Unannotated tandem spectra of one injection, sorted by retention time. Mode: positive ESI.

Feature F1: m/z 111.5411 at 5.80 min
• 57.936[3]
• 59.931[1]
• 79.000[5]
• 79.997[4]
• 84.946[1]
• 88.005[100]
• 89.002[95]
• 97.010[51]
• 98.008[54]
• 98.962[1]
• 100.012[5]
• 106.015[4]
• 107.013[4]

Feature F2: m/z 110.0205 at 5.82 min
• 69.045[2]
• 71.941[2]
• 72.938[4]
• 74.998[4]
• 77.999[9]
• 82.066[2]
• 87.004[100]
• 90.948[2]
• 96.010[12]
• 98.014[7]
• 99.014[3]
• 110.020[5]

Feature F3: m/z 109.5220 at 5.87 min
• 65.993[3]
• 67.055[4]
• 71.055[3]
• 71.941[5]
• 72.938[4]
• 74.998[7]
• 77.999[15]
• 82.066[3]
• 86.007[2]
• 87.004[100]
• 89.009[7]
• 90.948[3]
• 96.010[12]
• 98.014[21]

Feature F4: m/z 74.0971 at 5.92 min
• 56.050[16]
• 57.034[8]
• 57.071[6]
• 74.097[100]

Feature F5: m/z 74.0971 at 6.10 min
• 56.050[16]
• 57.034[7]
• 57.071[7]
• 69.950[1]
• 69.954[1]
• 74.097[100]

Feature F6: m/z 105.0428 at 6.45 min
• 53.039[20]
• 60.082[33]
• 60.958[24]
• 61.085[34]
• 66.990[16]
• 79.055[26]
• 95.050[29]
• 103.055[37]
• 105.045[100]

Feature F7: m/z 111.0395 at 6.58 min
• 57.936[2]
• 78.999[5]
• 88.005[100]
• 97.010[58]
• 98.962[1]
• 100.012[2]
• 106.015[3]

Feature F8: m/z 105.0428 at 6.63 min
• 60.081[34]
• 61.085[88]
• 79.055[27]
• 95.050[24]
• 105.045[100]

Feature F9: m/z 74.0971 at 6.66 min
• 56.050[13]
• 57.034[7]
• 57.071[6]
• 74.097[100]

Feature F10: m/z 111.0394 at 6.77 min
• 78.999[5]
• 88.005[100]
• 97.010[53]
• 100.012[2]
• 106.015[4]

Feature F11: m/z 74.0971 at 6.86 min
• 56.050[13]
• 57.034[6]
• 57.071[6]
• 74.097[100]

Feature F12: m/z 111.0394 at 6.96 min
• 57.936[1]
• 78.999[4]
• 88.005[100]
• 97.010[51]
• 98.962[2]
• 100.011[2]
• 106.015[3]

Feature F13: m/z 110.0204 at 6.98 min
• 69.045[4]
• 71.941[2]
• 72.938[4]
• 74.998[5]
• 77.999[12]
• 82.066[1]
• 84.003[1]
• 87.004[100]
• 90.948[3]
• 93.045[2]
• 96.010[13]
• 98.014[10]
• 99.014[3]
• 110.020[7]

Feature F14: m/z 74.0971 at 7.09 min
• 56.050[11]
• 57.034[5]
• 57.071[5]
• 74.097[100]

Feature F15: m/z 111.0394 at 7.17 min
• 57.936[1]
• 78.999[5]
• 88.005[100]
• 97.010[50]
• 98.962[2]
• 100.012[2]
• 106.015[2]

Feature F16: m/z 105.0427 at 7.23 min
• 53.040[24]
• 60.081[22]
• 61.085[27]
• 65.893[14]
• 95.050[26]
• 105.045[100]

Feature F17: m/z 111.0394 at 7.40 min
• 78.999[5]
• 88.005[100]
• 97.010[47]
• 100.014[2]
• 106.015[4]

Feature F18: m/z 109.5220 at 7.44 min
• 67.055[2]
• 69.045[4]
• 71.941[6]
• 72.938[5]
• 74.998[10]
• 77.999[12]
• 82.065[2]
• 86.007[4]
• 87.005[100]
• 89.008[5]
• 90.948[4]
• 93.045[1]
• 96.010[12]
• 98.014[28]

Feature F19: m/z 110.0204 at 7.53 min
• 69.045[6]
• 71.941[3]
• 72.938[4]
• 74.998[4]
• 77.999[12]
• 82.065[1]
• 87.004[100]
• 90.948[1]
• 93.045[1]
• 96.010[14]
• 98.014[13]
• 99.014[4]
• 110.020[10]

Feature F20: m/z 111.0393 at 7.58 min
• 57.936[1]
• 78.999[6]
• 88.005[100]
• 97.010[60]
• 98.962[1]
• 100.011[2]
• 106.015[3]

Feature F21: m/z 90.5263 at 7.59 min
• 71.062[41]
• 72.081[100]
• 78.965[11]

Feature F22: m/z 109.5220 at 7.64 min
• 65.993[2]
• 67.055[1]
• 69.045[5]
• 71.941[5]
• 72.938[5]
• 74.998[10]
• 77.999[13]
• 82.066[3]
• 86.007[1]
• 87.004[100]
• 89.009[4]
• 90.948[3]
• 96.010[13]
• 98.014[26]

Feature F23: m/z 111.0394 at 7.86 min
• 78.999[5]
• 88.005[100]
• 97.010[50]
• 98.962[2]
• 100.012[3]
• 106.015[2]

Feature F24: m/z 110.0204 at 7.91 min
• 69.045[6]
• 71.941[3]
• 72.938[3]
• 74.998[4]
• 77.999[15]
• 82.066[2]
• 87.004[100]
• 89.009[2]
• 90.948[3]
• 93.045[1]
• 96.010[13]
• 98.014[9]
• 99.014[4]
• 110.020[8]

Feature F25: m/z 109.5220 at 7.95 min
• 67.055[4]
• 69.045[6]
• 71.941[7]
• 72.938[4]
• 74.998[9]
• 77.999[15]
• 82.066[2]
• 86.007[3]
• 87.004[100]
• 89.009[5]
• 90.948[4]
• 93.045[2]
• 96.010[15]
• 98.014[36]

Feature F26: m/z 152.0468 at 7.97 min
• 69.994[2]
• 78.999[9]
• 88.005[96]
• 97.010[37]
• 98.961[1]
• 100.015[7]
• 106.015[2]
• 111.020[100]
• 115.964[32]
• 116.972[5]
• 120.026[5]
• 133.975[14]
• 138.980[7]
• 139.988[3]

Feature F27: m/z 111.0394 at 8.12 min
• 78.999[4]
• 88.005[100]
• 97.010[53]
• 98.962[2]
• 100.012[3]
• 106.016[4]

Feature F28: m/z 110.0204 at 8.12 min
• 69.045[8]
• 72.938[4]
• 74.998[6]
• 77.999[13]
• 82.066[3]
• 83.061[1]
• 87.004[100]
• 89.008[2]
• 90.948[2]
• 93.045[2]
• 96.009[9]
• 98.014[12]
• 99.014[5]
• 110.020[12]

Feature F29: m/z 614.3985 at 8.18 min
• 55.935[34]
• 72.938[14]
• 86.097[6]
• 90.948[15]
• 113.964[7]
• 165.971[11]
• 184.073[7]
• 227.052[6]
• 275.073[11]
• 277.089[9]
• 278.095[6]
• 332.142[8]
• 334.158[100]
• 375.185[27]

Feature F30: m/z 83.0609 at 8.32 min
• 51.323[4]
• 56.050[35]
• 69.533[29]
• 69.537[18]
• 77.796[4]
• 83.061[100]

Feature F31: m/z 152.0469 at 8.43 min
• 69.994[3]
• 78.999[9]
• 88.005[96]
• 97.010[38]
• 100.015[7]
• 106.015[1]
• 110.072[2]
• 111.020[100]
• 115.964[33]
• 116.972[5]
• 120.026[4]
• 133.975[14]
• 138.980[7]
• 139.988[2]

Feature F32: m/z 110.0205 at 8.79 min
• 69.045[17]
• 69.922[6]
• 71.941[3]
• 72.938[3]
• 74.998[5]
• 77.999[15]
• 83.061[4]
• 87.004[100]
• 90.948[3]
• 93.045[4]
• 96.010[12]
• 98.014[15]
• 99.014[3]
• 110.020[17]

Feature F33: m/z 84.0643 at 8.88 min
• 56.050[100]
• 57.054[16]

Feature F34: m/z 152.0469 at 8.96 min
• 69.994[2]
• 78.999[7]
• 88.005[81]
• 97.010[32]
• 100.015[7]
• 106.015[1]
• 110.072[2]
• 111.020[100]
• 115.964[28]
• 116.972[5]
• 120.026[3]
• 133.975[13]
• 138.980[7]
• 139.988[3]

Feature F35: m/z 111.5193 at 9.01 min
• 57.936[1]
• 70.066[2]
• 74.938[1]
• 79.000[5]
• 88.005[100]
• 89.002[54]
• 97.010[61]
• 98.008[24]
• 100.011[10]
• 106.015[3]

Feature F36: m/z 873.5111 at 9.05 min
• 83.050[5]
• 86.097[3]
• 107.086[1]
• 121.101[1]
• 163.112[3]
• 184.073[4]
• 203.143[18]
• 219.174[81]
• 235.094[11]
• 565.314[5]
• 595.325[11]
• 631.397[1]
• 661.406[4]
• 873.510[100]

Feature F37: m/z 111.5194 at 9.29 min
• 57.936[2]
• 64.034[1]
• 70.066[8]
• 78.999[2]
• 88.005[100]
• 89.002[53]
• 92.948[1]
• 97.010[49]
• 98.008[22]
• 98.962[2]
• 100.013[3]
• 106.015[2]
• 107.013[1]

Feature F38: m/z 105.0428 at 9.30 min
• 61.085[26]
• 64.019[15]
• 79.055[13]
• 95.050[25]
• 105.045[100]

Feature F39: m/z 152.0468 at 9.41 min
• 69.994[3]
• 78.999[6]
• 88.005[81]
• 97.010[30]
• 100.015[6]
• 110.072[3]
• 111.020[100]
• 115.964[28]
• 116.972[4]
• 120.026[4]
• 124.087[2]
• 133.975[12]
• 138.980[7]
• 139.988[3]

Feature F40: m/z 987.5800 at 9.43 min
• 163.110[1]
• 203.143[3]
• 219.174[21]
• 513.245[2]
• 661.405[1]
• 791.433[100]
• 987.579[21]

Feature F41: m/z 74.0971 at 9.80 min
• 56.050[12]
• 57.034[1]
• 57.071[2]
• 58.066[1]
• 59.074[1]
• 74.097[100]

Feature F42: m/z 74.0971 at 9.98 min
• 56.050[14]
• 57.034[1]
• 57.071[1]
• 58.066[1]
• 59.074[1]
• 74.097[100]

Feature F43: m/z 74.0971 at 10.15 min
• 56.050[15]
• 57.034[1]
• 57.071[1]
• 58.066[1]
• 59.074[1]
• 74.097[100]

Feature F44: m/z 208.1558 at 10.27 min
• 56.050[49]
• 70.066[41]
• 83.061[46]
• 97.076[48]
• 109.076[42]
• 112.087[40]
• 124.087[52]
• 125.082[46]
• 149.082[51]
• 150.102[60]
• 165.113[44]
• 166.109[72]
• 191.129[39]
• 208.155[100]

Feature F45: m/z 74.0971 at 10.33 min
• 56.050[16]
• 57.034[1]
• 57.071[1]
• 58.066[1]
• 59.074[1]
• 74.097[100]

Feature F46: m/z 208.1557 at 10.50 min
• 70.066[26]
• 83.061[26]
• 97.076[32]
• 109.076[30]
• 110.072[28]
• 111.092[36]
• 112.087[38]
• 124.087[32]
• 125.082[25]
• 150.102[55]
• 165.113[41]
• 166.109[48]
• 191.129[33]
• 208.155[100]

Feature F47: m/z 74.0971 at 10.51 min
• 56.050[16]
• 57.034[1]
• 57.045[1]
• 57.071[1]
• 58.066[1]
• 59.074[1]
• 74.097[100]

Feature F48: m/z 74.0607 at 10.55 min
• 56.050[23]
• 57.034[2]
• 57.045[1]
• 57.070[1]
• 58.066[2]
• 59.074[2]
• 74.061[100]

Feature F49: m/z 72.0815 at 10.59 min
• 53.039[1]
• 54.035[1]
• 55.019[5]
• 55.055[21]
• 56.050[2]
• 57.058[9]
• 70.066[1]
• 72.081[100]

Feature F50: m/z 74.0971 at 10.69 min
• 56.050[16]
• 57.034[1]
• 57.071[1]
• 58.066[1]
• 59.074[1]
• 74.097[100]

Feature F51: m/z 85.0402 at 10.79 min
• 56.050[3]
• 57.045[11]
• 58.066[48]
• 68.050[78]
• 85.040[100]

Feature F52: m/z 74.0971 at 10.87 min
• 56.050[13]
• 57.034[1]
• 57.071[1]
• 58.066[1]
• 59.074[1]
• 74.097[100]

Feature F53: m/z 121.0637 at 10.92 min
• 54.035[2]
• 68.050[1]
• 79.030[1]
• 80.038[3]
• 80.050[4]
• 81.045[100]
• 93.045[2]
• 93.070[2]
• 94.053[1]
• 94.066[5]
• 104.050[2]
• 106.040[4]
• 106.053[2]
• 121.064[67]

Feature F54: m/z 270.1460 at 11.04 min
• 55.055[9]
• 57.071[14]
• 95.061[10]
• 107.060[10]
• 110.072[11]
• 122.071[15]
• 134.072[11]
• 147.066[9]
• 149.082[8]
• 188.092[9]
• 229.120[16]
• 229.236[19]
• 243.132[8]
• 270.145[100]

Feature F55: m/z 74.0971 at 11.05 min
• 56.050[14]
• 57.034[1]
• 57.071[1]
• 58.066[1]
• 59.074[1]
• 74.097[100]

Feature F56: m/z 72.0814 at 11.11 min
• 53.039[1]
• 54.035[1]
• 55.019[7]
• 55.055[22]
• 56.050[2]
• 57.058[8]
• 70.066[1]
• 72.081[100]

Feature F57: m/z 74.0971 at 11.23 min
• 56.050[12]
• 57.034[1]
• 57.071[1]
• 58.066[1]
• 59.074[1]
• 74.097[100]

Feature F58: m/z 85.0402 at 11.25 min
• 56.050[9]
• 57.045[10]
• 58.066[79]
• 68.050[95]
• 85.040[100]

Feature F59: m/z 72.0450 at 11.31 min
• 53.039[4]
• 54.035[5]
• 55.019[31]
• 55.055[100]
• 56.050[7]
• 57.058[43]
• 70.066[7]
• 72.045[69]

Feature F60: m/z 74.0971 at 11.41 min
• 56.050[11]
• 57.034[1]
• 57.071[1]
• 58.066[2]
• 59.074[1]
• 74.097[100]

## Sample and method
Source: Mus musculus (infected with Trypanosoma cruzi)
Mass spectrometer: Q Exactive
This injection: treatment: benznidazole; material: blood plasma; extract: methanol (100%); health: chronic Chagas disease; latitude and longitude as deposited: 35.19 N, 97.44 W; method: polar C18, positive mode, Q Exactive
Title: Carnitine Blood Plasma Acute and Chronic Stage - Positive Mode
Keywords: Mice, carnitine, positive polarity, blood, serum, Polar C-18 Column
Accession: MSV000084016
